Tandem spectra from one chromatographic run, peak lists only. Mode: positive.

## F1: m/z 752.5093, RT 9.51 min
m/z	norm. int.
89.0627	1.4
121.1014	1.3
284.8181	2.6
307.2665	12.4
308.2642	1.2
566.3792	3.5
566.8768	1.4
603.3835	14.1
603.8832	5.8
604.3887	3.0
709.3778	1.1
710.4138	1.1
749.4687	0.9
752.5094	100.0

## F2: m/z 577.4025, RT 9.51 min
m/z	norm. int.
184.8926	6.8
227.2023	100.0
228.2085	17.7
340.3357	5.5
437.2068	9.2
574.5102	19.5
575.3872	39.4
577.3995	7.7

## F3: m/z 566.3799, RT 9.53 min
m/z	norm. int.
227.2042	6.8
228.2072	1.1
284.2950	0.8
311.3028	0.7
566.3793	100.0

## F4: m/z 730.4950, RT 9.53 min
m/z	norm. int.
89.0603	1.5
133.0896	2.0
190.9028	1.3
227.2004	2.9
284.8156	1.7
307.2667	9.1
308.2708	4.2
321.2428	1.3
497.3538	1.4
566.3870	1.4
581.3755	13.9
581.8663	12.8
582.3732	5.3
686.4539	2.4
730.4945	100.0

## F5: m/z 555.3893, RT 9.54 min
m/z	norm. int.
184.8912	3.6
223.0653	4.4
227.2034	100.0
228.2071	25.1
282.2868	4.2
283.2846	3.1
284.8217	8.8
552.6415	3.6

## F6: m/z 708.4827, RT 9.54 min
m/z	norm. int.
81.0718	0.9
89.0616	1.2
109.1024	1.0
133.0872	1.0
144.0775	1.6
177.1148	1.6
307.2675	5.6
308.2711	2.5
309.2759	1.0
321.2468	0.9
544.3674	1.3
544.8691	1.1
559.3540	21.5
559.8541	10.6
560.3585	3.1
560.8603	0.9
651.9238	0.8
708.4820	100.0

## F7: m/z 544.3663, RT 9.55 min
m/z	norm. int.
227.2031	4.2
228.2079	1.0
544.3657	100.0

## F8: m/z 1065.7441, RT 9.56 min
m/z	norm. int.
227.2031	3.9
228.2085	1.3
1062.7924	0.8
1065.7444	100.0

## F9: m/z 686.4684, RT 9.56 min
m/z	norm. int.
80.9480	1.7
89.0609	1.9
133.0869	1.5
223.0616	1.2
225.0434	1.4
227.2042	2.5
264.2416	1.4
307.2663	9.9
308.2749	3.2
355.0740	2.6
356.0734	1.3
537.3406	15.7
537.8413	10.5
538.3376	5.3
538.8485	2.5
544.3787	1.4
613.3559	1.2
686.4668	100.0

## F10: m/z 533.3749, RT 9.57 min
m/z	norm. int.
227.2042	100.0
228.2061	14.4
282.2841	16.6
299.3095	5.7
531.3520	36.4

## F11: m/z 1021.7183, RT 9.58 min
m/z	norm. int.
227.2035	3.0
228.2073	1.5
1017.7692	0.5
1021.7177	100.0

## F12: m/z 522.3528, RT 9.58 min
m/z	norm. int.
184.8937	0.7
190.9023	1.4
227.2029	6.8
228.2103	0.6
519.3475	0.7
522.3521	100.0

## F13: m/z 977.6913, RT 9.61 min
m/z	norm. int.
227.2036	2.6
228.2074	1.3
977.6914	100.0

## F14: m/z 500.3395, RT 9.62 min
m/z	norm. int.
137.0108	3.4
162.9120	2.9
184.8878	3.5
227.2025	14.4
265.1586	3.0
284.8206	5.5
332.0999	3.3
500.3385	100.0

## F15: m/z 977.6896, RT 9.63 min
m/z	norm. int.
227.2032	2.8
228.2057	1.4
977.6907	100.0

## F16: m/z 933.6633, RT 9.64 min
m/z	norm. int.
227.2036	1.9
228.2074	0.9
933.6630	100.0

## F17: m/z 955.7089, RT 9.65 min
m/z	norm. int.
190.9035	2.4
227.2038	100.0
228.2069	19.3
229.2097	2.2
309.2865	2.3
951.6489	9.1
952.6453	8.4
953.6311	2.6
953.7057	13.2
955.7131	3.8

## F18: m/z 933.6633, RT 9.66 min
m/z	norm. int.
227.2035	2.4
228.2065	1.3
933.6636	100.0

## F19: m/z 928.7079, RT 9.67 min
m/z	norm. int.
227.2033	100.0
228.2068	14.7
271.2294	2.7
359.2818	2.0
928.7084	10.6

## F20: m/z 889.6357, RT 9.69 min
m/z	norm. int.
227.2038	1.9
228.2069	1.0
889.6363	100.0

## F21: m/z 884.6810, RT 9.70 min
m/z	norm. int.
227.2033	100.0
228.2069	14.9
271.2302	2.3
884.6795	11.8

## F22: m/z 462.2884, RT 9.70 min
m/z	norm. int.
95.0883	7.4
161.0472	7.0
162.9924	14.2
181.0031	5.3
183.1785	5.4
205.0029	9.4
207.0191	20.9
209.0147	5.2
227.2032	100.0
228.2090	13.4
251.0471	22.2
253.0438	10.2
277.0584	7.5
295.0711	19.4
339.0989	8.4
341.0963	8.1
383.1299	9.6
427.1552	4.6

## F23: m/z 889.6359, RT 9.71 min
m/z	norm. int.
227.2036	2.4
228.2067	1.1
889.6360	100.0

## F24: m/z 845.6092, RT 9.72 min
m/z	norm. int.
227.2033	1.3
228.2068	0.7
845.6093	100.0

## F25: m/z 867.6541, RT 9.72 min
m/z	norm. int.
227.2038	100.0
228.2074	15.8
863.5947	2.1
864.5892	3.5
865.6508	19.3
867.6564	2.4

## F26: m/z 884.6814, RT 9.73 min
m/z	norm. int.
227.2031	100.0
228.2066	14.9
229.2097	2.1
307.2681	2.5
884.6852	3.0

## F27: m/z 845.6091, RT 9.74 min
m/z	norm. int.
227.2031	1.4
228.2070	0.9
845.6094	100.0

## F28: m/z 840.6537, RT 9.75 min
m/z	norm. int.
227.2034	100.0
228.2068	15.1
840.6523	8.6

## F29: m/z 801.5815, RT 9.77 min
m/z	norm. int.
227.2031	1.0
228.2067	0.7
801.5820	100.0

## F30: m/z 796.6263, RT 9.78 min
m/z	norm. int.
227.2033	100.0
228.2068	16.1
796.6255	8.6

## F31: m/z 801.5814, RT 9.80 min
m/z	norm. int.
227.2034	1.1
228.2070	0.8
801.5817	100.0

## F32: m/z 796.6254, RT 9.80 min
m/z	norm. int.
190.9029	2.0
227.2034	100.0
228.2070	15.0
796.6294	7.7

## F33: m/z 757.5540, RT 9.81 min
m/z	norm. int.
757.5548	100.0

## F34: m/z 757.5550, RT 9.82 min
m/z	norm. int.
227.2030	0.6
757.5549	100.0

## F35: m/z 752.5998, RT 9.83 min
m/z	norm. int.
227.2033	100.0
228.2067	14.5
709.3918	5.9
710.3935	2.7
711.3904	3.4
752.6005	4.9

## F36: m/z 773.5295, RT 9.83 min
m/z	norm. int.
227.2049	2.8
342.7788	1.9
773.5283	100.0

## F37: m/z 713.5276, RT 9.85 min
m/z	norm. int.
713.5273	100.0

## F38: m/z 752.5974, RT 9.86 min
m/z	norm. int.
227.2028	66.0
228.2060	8.1
709.3903	100.0
710.3934	50.5
711.3890	63.2
712.3934	20.3
713.3975	8.3
714.4036	2.4

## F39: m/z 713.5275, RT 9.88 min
m/z	norm. int.
713.5275	100.0

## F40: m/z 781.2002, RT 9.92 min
m/z	norm. int.
80.9487	6.5
107.9681	4.2
184.8923	6.3
224.0662	5.1
284.8165	9.9
299.0667	6.2
301.0642	4.5
342.7746	5.5
355.0751	10.5
357.0798	7.5
373.1078	7.5
429.0932	7.0
781.1964	100.0

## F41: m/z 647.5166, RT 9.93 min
m/z	norm. int.
227.2029	100.0
228.2056	16.4
347.1807	3.7
441.2961	3.5

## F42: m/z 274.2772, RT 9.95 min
m/z	norm. int.
88.0757	7.1
102.0924	7.7
217.1033	4.5
231.2541	6.0
254.2527	5.0
256.2682	10.2
274.2765	100.0

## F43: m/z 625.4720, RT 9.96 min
m/z	norm. int.
393.9742	2.7
455.9948	2.8
475.9993	2.8
477.9948	5.5
540.0140	12.7
541.0148	2.2
558.0240	4.5
622.0364	100.0
623.0399	24.0
625.4728	45.7

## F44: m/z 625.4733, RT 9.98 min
m/z	norm. int.
393.9767	2.1
413.9812	1.3
455.9928	1.8
475.9995	1.9
477.9949	3.4
540.0129	7.6
541.0156	1.5
558.0224	2.7
622.0366	61.5
623.0395	14.2
625.4733	100.0

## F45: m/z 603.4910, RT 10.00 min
m/z	norm. int.
162.9041	5.1
184.8886	5.8
227.2039	100.0
228.2090	11.3
437.1925	10.9
601.5366	9.2

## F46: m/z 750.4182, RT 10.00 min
m/z	norm. int.
80.9498	4.8
217.1051	5.1
227.2021	7.3
284.8147	8.3
709.3889	100.0
710.3935	46.2
711.3877	63.2
712.3940	18.3
713.3878	3.6

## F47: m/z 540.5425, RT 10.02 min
m/z	norm. int.
95.0881	6.5
102.0908	7.3
184.8902	7.9
256.2659	77.2
257.2700	21.0
258.2756	10.9
274.2780	9.9
281.3012	6.2
282.2839	32.5
283.2667	44.0
284.2701	14.2
284.2984	48.4
284.8172	5.6
285.2982	8.5
311.2974	58.3
312.3056	13.6
538.2974	9.1
540.5408	100.0

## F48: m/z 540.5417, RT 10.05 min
m/z	norm. int.
82.9457	6.7
138.9088	5.4
184.8906	12.9
256.2662	77.8
257.2689	11.6
274.2775	8.4
282.2821	26.3
283.2680	46.4
284.2973	42.5
284.8153	5.1
285.3020	9.9
299.3117	4.8
300.3074	5.3
302.3114	4.8
311.2974	45.3
312.3013	16.7
540.5422	100.0

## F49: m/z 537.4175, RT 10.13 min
m/z	norm. int.
80.9494	14.2
138.9062	9.5
184.8916	10.6
208.8932	8.0
256.2664	93.3
257.2685	8.8
274.2822	15.4
281.3010	12.4
282.2800	49.2
283.2676	43.6
284.2995	63.4
285.2977	8.8
299.3105	12.8
311.2987	100.0
312.3051	12.5
319.7967	7.1
363.7969	8.0
537.4208	75.1

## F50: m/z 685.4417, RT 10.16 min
m/z	norm. int.
132.9895	5.3
185.1176	5.7
190.9048	15.2
284.8150	6.5
342.7772	5.3
343.2242	5.8
355.0687	5.0
683.5181	19.4
685.4390	100.0

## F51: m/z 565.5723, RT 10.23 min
m/z	norm. int.
80.9461	4.4
82.9457	6.6
90.9784	4.4
244.8457	3.7
281.2986	13.9
282.2823	100.0
283.2849	19.4
284.8127	4.8
299.3072	32.3
300.3072	4.2
309.3296	15.7
310.3131	86.2
311.3160	20.9
312.3208	4.4
327.3397	38.4
328.3417	4.8
563.3754	5.3
565.5730	8.4

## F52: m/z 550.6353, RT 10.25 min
m/z	norm. int.
80.9472	5.3
158.9660	5.1
184.8900	9.9
298.3496	4.8
385.1890	5.4
494.0005	4.9
550.6331	100.0

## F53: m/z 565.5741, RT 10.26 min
m/z	norm. int.
281.2990	21.2
282.2824	100.0
283.2844	23.7
284.2969	5.7
299.3076	27.6
300.3122	6.5
309.3278	18.5
310.3143	99.8
311.3156	20.9
312.3194	3.2
327.3397	28.7
328.3451	5.0
563.3942	2.2
565.5746	7.0

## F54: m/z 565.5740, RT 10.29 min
m/z	norm. int.
281.2982	19.3
282.2818	92.5
283.2848	18.4
299.3096	24.8
300.3120	5.6
309.3298	21.5
310.3140	100.0
311.3163	21.2
312.3227	2.5
327.3402	23.7
328.3449	5.6
565.5743	8.0

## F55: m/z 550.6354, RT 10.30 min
m/z	norm. int.
158.9632	4.3
547.3768	3.6
550.6361	100.0

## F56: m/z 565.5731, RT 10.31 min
m/z	norm. int.
281.2993	16.2
282.2824	100.0
283.2854	18.9
284.2921	2.9
299.3084	22.4
300.3102	4.1
309.3288	17.2
310.3141	89.4
311.3166	23.0
312.3176	2.8
327.3407	23.3
328.3460	4.3
565.5726	9.8

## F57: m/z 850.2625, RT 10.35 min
m/z	norm. int.
223.0652	16.1
267.0023	11.7
281.0548	20.9
285.0143	13.6
299.0653	19.3
341.0211	15.1
342.0189	9.6
355.0740	100.0
356.0728	38.0
357.0726	16.7
359.0289	21.4
371.1047	33.6
372.1060	10.3
373.1076	16.0
429.0949	13.6
445.1219	9.9
808.0087	10.3
847.5723	7.4

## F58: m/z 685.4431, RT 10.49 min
m/z	norm. int.
80.9515	3.6
82.9441	3.0
158.9647	3.3
190.9030	4.6
206.8952	3.0
217.1033	3.4
284.9103	4.0
353.2693	3.5
685.4423	100.0

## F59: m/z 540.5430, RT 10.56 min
m/z	norm. int.
80.9517	6.5
90.9768	4.5
184.8923	5.0
198.8609	3.8
256.2657	78.7
257.2691	9.3
274.2779	3.7
281.2986	4.0
282.2816	19.5
283.2647	24.0
284.2706	4.4
284.2975	42.4
285.3015	3.7
311.2971	49.2
312.3002	13.3
537.2654	10.9
537.3458	5.4
540.5404	100.0

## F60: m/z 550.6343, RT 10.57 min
m/z	norm. int.
80.9493	6.6
148.9361	3.8
184.8931	7.9
206.8946	3.9
223.0693	4.0
275.1600	3.8
298.3552	6.6
437.1907	3.8
550.6357	100.0

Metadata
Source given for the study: Marine Sediment
Mass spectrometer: impact
Method: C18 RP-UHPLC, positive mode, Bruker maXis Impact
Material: marine reef sediment
Extract: 50% methanol
Study: SEED Sediment Samples Dec 2018
